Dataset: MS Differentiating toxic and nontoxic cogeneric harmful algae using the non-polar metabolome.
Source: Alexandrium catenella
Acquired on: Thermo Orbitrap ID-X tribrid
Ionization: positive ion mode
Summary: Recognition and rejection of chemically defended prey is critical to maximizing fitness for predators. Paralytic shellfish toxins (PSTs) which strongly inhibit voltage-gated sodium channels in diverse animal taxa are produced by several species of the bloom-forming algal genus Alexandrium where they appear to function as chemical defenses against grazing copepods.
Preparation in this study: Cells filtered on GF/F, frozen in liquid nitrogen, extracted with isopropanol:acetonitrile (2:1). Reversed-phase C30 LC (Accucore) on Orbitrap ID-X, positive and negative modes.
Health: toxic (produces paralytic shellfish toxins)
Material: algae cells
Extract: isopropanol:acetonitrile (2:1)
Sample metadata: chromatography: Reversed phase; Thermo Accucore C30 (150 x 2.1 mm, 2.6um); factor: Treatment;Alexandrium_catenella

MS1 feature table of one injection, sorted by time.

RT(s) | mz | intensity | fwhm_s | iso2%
155 | 926.636 | 1.4e6 | 4 | 22
155 | 848.588 | 1.0e6 | 3 | -
155 | 1030.646 | 5.2e5 | 3 | -
155 | 328.321 | 5.1e5 | 3 | -
155 | 585.421 | 4.2e5 | 3 | -
156 | 728.567 | 3.4e6 | 3 | 14
156 | 974.584 | 2.9e6 | 3 | 20
156 | 950.564 | 1.5e6 | 3 | -
156 | 813.536 | 9.2e5 | 3 | -
156 | 1880.026 | 9.2e5 | 3 | 64
156 | 835.518 | 9.0e5 | 2 | -
156 | 972.549 | 7.6e5 | 4 | -
156 | 605.420 | 5.9e5 | 3 | -
156 | 1016.631 | 4.9e5 | 3 | -
156 | 1875.572 | 4.8e5 | 2 | -
156 | 984.677 | 4.6e5 | 16 | -
156 | 990.643 | 4.1e5 | 4 | -
156 | 656.531 | 4.0e5 | 3 | -
156 | 828.584 | 4.0e5 | 3 | -
156 | 766.526 | 2.7e6 | 3 | 17
156 | 378.358 | 1.1e6 | 4 | -
156 | 756.562 | 1.0e6 | 3 | 14
156 | 546.437 | 8.2e5 | 3 | -
156 | 740.567 | 6.1e5 | 4 | -
156 | 828.547 | 6.0e5 | 3 | -
156 | 846.573 | 4.5e5 | 5 | -
156 | 880.651 | 4.0e5 | 4 | -
157 | 762.552 | 1.4e6 | 3 | 16
157 | 361.331 | 1.1e6 | 3 | -
157 | 437.345 | 5.7e5 | 2 | -
157 | 406.389 | 4.6e5 | 3 | -
157 | 826.604 | 3.2e6 | 4 | -
157 | 806.557 | 1.7e6 | 3 | 13
157 | 455.334 | 1.6e6 | 4 | -
157 | 843.558 | 1.5e6 | 4 | 20
157 | 643.436 | 7.9e5 | 4 | -
157 | 856.578 | 7.5e5 | 4 | -
157 | 478.410 | 7.4e5 | 3 | -
157 | 749.797 | 5.9e5 | 3 | -
157 | 386.411 | 5.6e5 | 2 | -
157 | 681.495 | 5.0e5 | 3 | -
157 | 383.313 | 4.9e5 | 3 | -
157 | 726.672 | 4.4e5 | 2 | -
157 | 612.505 | 4.2e5 | 4 | -
157 | 1019.495 | 4.1e5 | 4 | -
157 | 703.508 | 3.8e5 | 3 | -
158 | 385.390 | 9.3e5 | 4 | -
158 | 414.442 | 6.7e5 | 4 | -
158 | 744.541 | 4.6e5 | 3 | -
158 | 848.513 | 3.9e5 | 2 | -
159 | 363.335 | 2.9e6 | 3 | -
159 | 806.534 | 2.0e6 | 3 | 33
159 | 342.350 | 7.2e5 | 3 | -
159 | 343.263 | 4.7e5 | 3 | -
159 | 702.214 | 4.4e5 | 3 | -
159 | 703.680 | 2.3e6 | 3 | -
159 | 854.635 | 1.9e6 | 3 | 20
159 | 753.612 | 1.2e6 | 3 | -
159 | 936.569 | 7.3e5 | 3 | 19
159 | 810.573 | 6.4e5 | 8 | -
159 | 704.510 | 5.4e5 | 4 | -
159 | 744.599 | 5.3e5 | 4 | -
159 | 900.599 | 4.2e5 | 4 | -
160 | 819.581 | 1.2e6 | 4 | -
160 | 878.672 | 8.2e5 | 4 | -
160 | 1884.057 | 7.2e5 | 5 | -
160 | 860.625 | 5.8e5 | 4 | -
160 | 568.478 | 5.2e5 | 4 | -
160 | 734.521 | 4.9e5 | 3 | -
160 | 1879.604 | 4.6e5 | 3 | -
160 | 968.682 | 4.5e5 | 13 | -
160 | 769.489 | 3.9e5 | 3 | -
160 | 976.599 | 3.6e6 | 4 | 19
160 | 728.510 | 1.8e6 | 3 | 13
160 | 607.436 | 9.0e5 | 4 | -
160 | 868.570 | 8.9e5 | 4 | 32
160 | 970.698 | 8.4e5 | 4 | 28
160 | 1018.646 | 6.8e5 | 4 | -
160 | 733.465 | 6.6e5 | 3 | -
160 | 718.547 | 4.3e5 | 4 | -
160 | 922.560 | 3.9e5 | 4 | -
161 | 888.599 | 4.0e6 | 9 | 16
161 | 726.552 | 3.8e6 | 4 | -
161 | 1709.012 | 1.7e6 | 3 | 62
161 | 875.584 | 1.0e6 | 3 | -
161 | 1803.573 | 8.8e5 | 3 | -
161 | 974.564 | 8.4e5 | 4 | -
161 | 880.540 | 8.1e5 | 4 | -
161 | 954.666 | 7.2e5 | 11 | -
161 | 333.242 | 6.2e5 | 3 | -
161 | 1032.662 | 6.1e5 | 4 | -
161 | 990.643 | 4.1e5 | 4 | -
161 | 368.425 | 2.7e6 | 4 | -
161 | 862.641 | 9.6e5 | 3 | -
161 | 515.394 | 7.4e5 | 3 | -
161 | 808.573 | 7.0e5 | 4 | -
161 | 537.376 | 5.9e5 | 4 | -
161 | 524.452 | 4.4e5 | 2 | -
161 | 756.541 | 3.8e5 | 4 | -
162 | 748.536 | 3.8e6 | 3 | 9
162 | 628.478 | 3.0e6 | 4 | -
162 | 828.599 | 2.4e6 | 4 | -
162 | 633.434 | 1.4e6 | 5 | -
162 | 902.509 | 9.1e5 | 3 | -
162 | 593.442 | 7.6e5 | 4 | -
162 | 770.557 | 6.6e5 | 6 | -
162 | 532.421 | 6.2e5 | 3 | -
162 | 864.620 | 4.4e5 | 4 | -
162 | 896.646 | 4.2e5 | 6 | -
162 | 590.445 | 3.8e5 | 3 | -
162 | 730.583 | 2.4e6 | 4 | 9
162 | 656.510 | 1.4e6 | 3 | -
162 | 800.567 | 8.7e5 | 4 | -
162 | 698.557 | 8.1e5 | 3 | -
162 | 565.404 | 7.6e5 | 5 | -
162 | 712.572 | 6.5e5 | 3 | -
162 | 864.598 | 5.7e5 | 3 | -
162 | 560.452 | 5.0e5 | 2 | -
163 | 416.373 | 4.3e6 | 3 | 3
163 | 436.342 | 3.8e6 | 3 | 4
163 | 792.541 | 3.3e6 | 4 | -
163 | 478.389 | 1.8e6 | 3 | -
163 | 458.420 | 9.4e5 | 3 | -
163 | 492.405 | 9.2e5 | 3 | -
163 | 978.666 | 7.8e5 | 5 | 23
163 | 279.159 | 5.5e5 | 8 | -
163 | 480.426 | 5.0e5 | 3 | -
163 | 472.436 | 4.6e5 | 4 | -
163 | 1021.511 | 4.5e5 | 6 | -
163 | 724.557 | 4.3e5 | 4 | -
163 | 783.575 | 4.2e5 | 3 | -
164 | 413.266 | 2.6e6 | 4 | -
164 | 393.298 | 2.3e6 | 4 | -
164 | 259.190 | 6.0e5 | 8 | -
164 | 434.384 | 5.4e5 | 3 | -
164 | 1315.866 | 4.3e5 | 3 | -
164 | 816.589 | 3.8e5 | 5 | -
164 | 666.368 | 2.6e6 | 3 | -
164 | 864.656 | 2.6e6 | 4 | 19
164 | 746.596 | 2.6e6 | 3 | -
164 | 722.431 | 2.5e6 | 3 | 8
164 | 625.425 | 1.4e6 | 7 | 13
164 | 730.526 | 1.3e6 | 3 | -
164 | 770.577 | 1.2e6 | 2 | -
164 | 388.342 | 1.2e6 | 7 | -
164 | 770.668 | 9.4e5 | 2 | -
164 | 788.678 | 7.8e5 | 2 | -
164 | 768.578 | 6.2e5 | 3 | -
164 | 665.418 | 4.8e5 | 2 | -
164 | 1080.798 | 4.3e5 | 3 | -
165 | 381.298 | 4.3e6 | 2 | -
165 | 708.416 | 3.3e6 | 3 | 7
165 | 621.311 | 3.1e6 | 3 | -
165 | 643.293 | 3.1e6 | 2 | -
165 | 714.552 | 2.1e6 | 3 | -
165 | 739.606 | 1.8e6 | 2 | -
165 | 759.651 | 1.6e6 | 3 | -
165 | 741.640 | 1.5e6 | 3 | -
165 | 396.347 | 1.5e6 | 3 | -
165 | 702.552 | 1.4e6 | 3 | -
165 | 764.606 | 1.3e6 | 3 | -
165 | 402.339 | 1.3e6 | 2 | -
165 | 359.316 | 1.1e6 | 3 | -
165 | 376.342 | 7.1e5 | 3 | -
165 | 758.578 | 6.8e5 | 3 | -
165 | 764.568 | 6.3e5 | 6 | -
165 | 341.305 | 5.4e5 | 3 | -
165 | 888.656 | 4.3e5 | 3 | -
165 | 660.462 | 4.1e5 | 3 | -
165 | 647.449 | 4.1e5 | 2 | -
165 | 578.445 | 1.7e6 | 3 | -
165 | 1150.794 | 1.3e6 | 3 | -
165 | 772.500 | 1.3e6 | 3 | -
165 | 850.604 | 1.2e6 | 4 | -
165 | 694.466 | 4.4e5 | 2 | -
165 | 955.670 | 3.9e5 | 8 | -
166 | 732.541 | 4.6e6 | 3 | 8
166 | 850.560 | 2.3e6 | 4 | 23
166 | 904.524 | 9.8e5 | 3 | -
166 | 758.554 | 5.0e5 | 6 | -
166 | 680.531 | 3.9e5 | 4 | -
166 | 792.464 | 1.4e6 | 5 | -
166 | 830.541 | 5.2e5 | 4 | -
167 | 1741.050 | 3.7e6 | 3 | 66
167 | 767.474 | 2.9e6 | 3 | -
167 | 854.578 | 2.0e6 | 4 | 17
167 | 173.449 | 8.0e5 | 6 | -
167 | 587.410 | 6.8e5 | 3 | -
167 | 515.394 | 6.5e5 | 4 | -
167 | 749.462 | 5.3e5 | 3 | -
167 | 778.290 | 4.9e5 | 4 | -
167 | 257.190 | 4.6e5 | 3 | -
167 | 790.784 | 4.4e5 | 3 | -
167 | 826.547 | 3.8e5 | 4 | -
167 | 331.227 | 4.6e6 | 4 | -
167 | 810.496 | 1.7e6 | 4 | -
167 | 1520.943 | 1.5e6 | 4 | 40
167 | 868.594 | 1.5e6 | 4 | 23
167 | 790.582 | 5.9e5 | 4 | -
167 | 878.635 | 4.5e5 | 5 | -
167 | 810.515 | 4.3e5 | 4 | -
168 | 811.511 | 2.1e6 | 4 | -
168 | 794.556 | 1.4e6 | 3 | -
168 | 880.687 | 7.2e5 | 4 | -
168 | 848.625 | 6.8e5 | 4 | 32
168 | 886.583 | 6.7e5 | 7 | -
168 | 819.608 | 6.5e5 | 5 | -
168 | 622.447 | 4.7e5 | 3 | -
168 | 532.421 | 4.7e5 | 4 | -
168 | 1578.997 | 4.1e5 | 4 | -
168 | 1002.614 | 3.9e5 | 5 | -
168 | 756.541 | 2.1e6 | 3 | -
168 | 598.468 | 1.4e6 | 5 | -
168 | 842.599 | 1.1e6 | 2 | -
168 | 807.561 | 6.4e5 | 2 | -
168 | 854.508 | 6.1e5 | 4 | -
169 | 728.567 | 3.0e6 | 4 | 11
169 | 979.539 | 1.1e6 | 6 | -
169 | 894.667 | 1.0e6 | 4 | -
169 | 800.567 | 8.7e5 | 4 | -
169 | 955.543 | 7.5e5 | 3 | -
169 | 805.429 | 6.2e5 | 6 | -
169 | 806.557 | 5.9e5 | 4 | -
169 | 847.554 | 5.6e5 | 4 | -
169 | 937.660 | 3.8e5 | 2 | -
169 | 560.452 | 3.8e5 | 3 | -
170 | 416.373 | 2.4e6 | 3 | -
170 | 436.342 | 2.0e6 | 3 | -
170 | 950.584 | 1.3e6 | 4 | -
170 | 786.551 | 9.5e5 | 2 | -
170 | 478.389 | 8.2e5 | 3 | -
170 | 341.353 | 6.9e5 | 2 | -
170 | 636.505 | 5.6e5 | 3 | -
170 | 367.336 | 5.2e5 | 2 | -
170 | 458.420 | 4.3e5 | 4 | -
170 | 492.405 | 3.9e5 | 3 | -
170 | 934.640 | 1.2e6 | 3 | -
170 | 864.575 | 8.8e5 | 4 | 39
170 | 740.567 | 7.4e5 | 3 | -
170 | 866.614 | 5.7e5 | 2 | -
170 | 425.447 | 4.7e5 | 3 | -
170 | 360.326 | 4.1e5 | 3 | -
171 | 874.640 | 1.6e6 | 4 | 20
171 | 734.557 | 1.3e6 | 3 | -
171 | 850.583 | 1.1e6 | 3 | -
171 | 988.663 | 2.3e6 | 5 | 25
171 | 774.516 | 1.2e6 | 3 | -
171 | 940.651 | 6.1e5 | 4 | -
171 | 588.484 | 6.0e5 | 4 | -
171 | 898.662 | 5.3e5 | 8 | -
171 | 706.525 | 4.5e5 | 3 | -
172 | 868.651 | 3.1e6 | 4 | 15
172 | 635.467 | 8.5e5 | 4 | -
172 | 1002.596 | 6.6e5 | 6 | -
172 | 762.552 | 5.8e5 | 4 | -
172 | 1586.083 | 5.3e5 | 4 | -
172 | 550.468 | 4.6e5 | 2 | -
172 | 1760.623 | 4.2e5 | 4 | -
172 | 1554.996 | 3.2e6 | 3 | 62
172 | 866.672 | 2.9e6 | 4 | -
172 | 607.436 | 2.7e6 | 3 | 13
172 | 1568.053 | 2.4e6 | 4 | 43
172 | 750.552 | 2.1e6 | 4 | 18
172 | 1559.952 | 1.7e6 | 4 | 65
172 | 333.242 | 1.6e6 | 4 | -
172 | 574.468 | 9.0e5 | 4 | -
172 | 1060.693 | 7.1e5 | 3 | -
172 | 794.480 | 4.5e5 | 5 | -
173 | 340.357 | 3.5e6 | 4 | -
173 | 1004.630 | 3.3e6 | 6 | 28
173 | 1046.678 | 1.1e6 | 4 | -
173 | 173.448 | 8.6e5 | 3 | -
173 | 938.672 | 5.9e5 | 8 | -
173 | 1377.968 | 5.3e5 | 4 | -
173 | 770.492 | 5.0e5 | 3 | -
173 | 870.609 | 4.4e5 | 4 | -
173 | 1551.026 | 4.2e5 | 4 | -
173 | 800.531 | 4.0e5 | 3 | -
173 | 744.541 | 2.4e6 | 3 | 8
173 | 988.599 | 7.9e5 | 4 | -
173 | 609.487 | 7.2e5 | 4 | -
173 | 1585.079 | 7.1e5 | 4 | -
173 | 766.583 | 6.7e5 | 4 | -
173 | 856.594 | 6.4e5 | 4 | -
173 | 974.649 | 4.8e5 | 3 | -
173 | 1003.599 | 4.7e5 | 6 | -
173 | 983.574 | 4.5e5 | 3 | -
174 | 437.483 | 3.8e6 | 4 | 6
174 | 850.560 | 8.0e5 | 7 | -
174 | 1750.035 | 6.2e5 | 6 | 64
174 | 769.489 | 5.9e5 | 4 | -
174 | 676.492 | 5.9e5 | 4 | -
174 | 754.604 | 4.1e5 | 3 | -
174 | 1940.119 | 3.9e5 | 5 | 101
175 | 880.651 | 3.7e6 | 3 | 18
175 | 824.523 | 2.3e6 | 3 | 18
175 | 776.568 | 1.7e6 | 4 | 15
175 | 1000.599 | 1.7e6 | 3 | -
175 | 975.667 | 1.3e6 | 4 | -
175 | 908.625 | 5.0e5 | 3 | -
175 | 930.539 | 4.8e5 | 4 | -
175 | 807.445 | 4.6e5 | 5 | -
175 | 939.675 | 4.4e5 | 6 | -
175 | 830.578 | 5.9e5 | 3 | -
175 | 681.368 | 4.6e5 | 3 | -
175 | 614.443 | 4.2e5 | 7 | -
176 | 436.342 | 1.3e6 | 6 | -
176 | 416.373 | 8.3e5 | 6 | -
176 | 936.656 | 5.1e5 | 6 | -
176 | 958.698 | 4.4e5 | 7 | -
176 | 826.583 | 4.3e5 | 2 | -
176 | 830.614 | 4.1e6 | 12 | 16
176 | 875.636 | 2.9e6 | 3 | 16
176 | 952.687 | 2.6e6 | 4 | 23
176 | 772.572 | 2.4e6 | 3 | 14
176 | 952.599 | 1.1e6 | 3 | -
176 | 478.389 | 4.9e5 | 8 | -
177 | 932.602 | 1.0e6 | 3 | 28
177 | 759.661 | 8.6e5 | 6 | 18
177 | 785.448 | 4.3e5 | 3 | -
177 | 810.588 | 4.0e5 | 4 | -
177 | 937.557 | 9.6e5 | 3 | 22
177 | 796.615 | 9.5e5 | 3 | -
177 | 960.633 | 7.3e5 | 3 | 26
177 | 413.421 | 7.2e5 | 4 | -
177 | 726.552 | 6.7e5 | 6 | -
177 | 506.442 | 6.2e5 | 3 | -
178 | 846.609 | 1.9e6 | 4 | -
178 | 391.366 | 1.6e6 | 3 | -
178 | 871.620 | 1.3e6 | 4 | 21
178 | 896.682 | 1.0e6 | 6 | -
178 | 414.442 | 9.1e5 | 5 | -
178 | 894.667 | 7.9e5 | 4 | -
178 | 710.578 | 7.6e5 | 4 | -
178 | 759.743 | 5.7e5 | 3 | -
178 | 442.473 | 5.4e5 | 4 | -
178 | 976.562 | 5.8e5 | 3 | 94
178 | 793.487 | 4.3e5 | 3 | -
179 | 720.541 | 2.2e6 | 4 | 8
179 | 788.531 | 1.4e6 | 4 | 16
179 | 727.555 | 3.9e5 | 6 | -
179 | 1228.705 | 3.8e5 | 3 | -
180 | 1163.881 | 1.6e6 | 3 | 30
180 | 706.719 | 1.3e6 | 4 | -
180 | 896.625 | 1.1e6 | 4 | -
180 | 331.227 | 1.0e6 | 3 | -
180 | 852.599 | 9.8e5 | 3 | -
180 | 732.541 | 8.6e5 | 3 | -
180 | 359.258 | 8.3e5 | 3 | -
180 | 814.582 | 6.2e5 | 5 | -
180 | 837.531 | 4.3e5 | 3 | -
181 | 574.468 | 4.2e6 | 3 | 8
181 | 1002.615 | 3.0e6 | 4 | 25
181 | 633.452 | 2.4e6 | 4 | -
181 | 752.568 | 2.4e6 | 3 | 12
181 | 839.542 | 1.8e6 | 3 | -
181 | 600.484 | 1.6e6 | 3 | -
181 | 882.610 | 1.4e6 | 3 | -
181 | 838.527 | 1.2e6 | 3 | -
181 | 795.505 | 8.2e5 | 3 | -
181 | 829.584 | 5.9e5 | 3 | -
181 | 833.460 | 5.1e5 | 4 | -
181 | 854.578 | 4.1e5 | 2 | -
181 | 771.589 | 4.0e6 | 4 | 17
181 | 801.553 | 3.7e6 | 3 | 16
181 | 752.589 | 1.2e6 | 4 | -
181 | 1751.052 | 1.1e6 | 3 | 78
181 | 670.525 | 9.0e5 | 4 | -
181 | 657.513 | 8.2e5 | 7 | -
181 | 961.511 | 6.0e5 | 6 | -
181 | 419.316 | 5.5e5 | 8 | -
181 | 990.680 | 5.4e5 | 4 | -
181 | 959.554 | 4.6e5 | 3 | -
182 | 736.573 | 3.8e6 | 4 | 14
182 | 1550.991 | 1.1e6 | 2 | 55
182 | 828.599 | 9.6e5 | 4 | -
182 | 508.556 | 7.7e5 | 3 | -
182 | 878.636 | 6.9e5 | 3 | -
182 | 759.492 | 5.2e5 | 3 | -
182 | 915.631 | 4.4e5 | 4 | -
182 | 856.524 | 3.0e6 | 5 | -
182 | 666.552 | 1.3e6 | 4 | -
182 | 662.499 | 5.3e5 | 4 | -
182 | 984.587 | 4.6e5 | 3 | -
182 | 746.578 | 4.3e5 | 4 | -
183 | 879.162 | 5.3e5 | 3 | -
183 | 895.187 | 3.9e5 | 2 | -
183 | 885.607 | 3.9e5 | 6 | -
183 | 324.326 | 3.8e5 | 4 | -
183 | 656.510 | 2.6e6 | 6 | -
183 | 740.604 | 1.0e6 | 3 | -
183 | 978.615 | 8.6e5 | 5 | -
183 | 784.524 | 6.4e5 | 3 | -
183 | 894.173 | 5.8e5 | 3 | -
184 | 684.541 | 2.2e6 | 3 | 15
184 | 830.509 | 2.1e6 | 4 | 21
184 | 882.668 | 1.4e6 | 5 | 17
184 | 726.588 | 1.1e6 | 6 | -
184 | 761.448 | 7.7e5 | 4 | -
184 | 829.602 | 5.6e5 | 4 | -
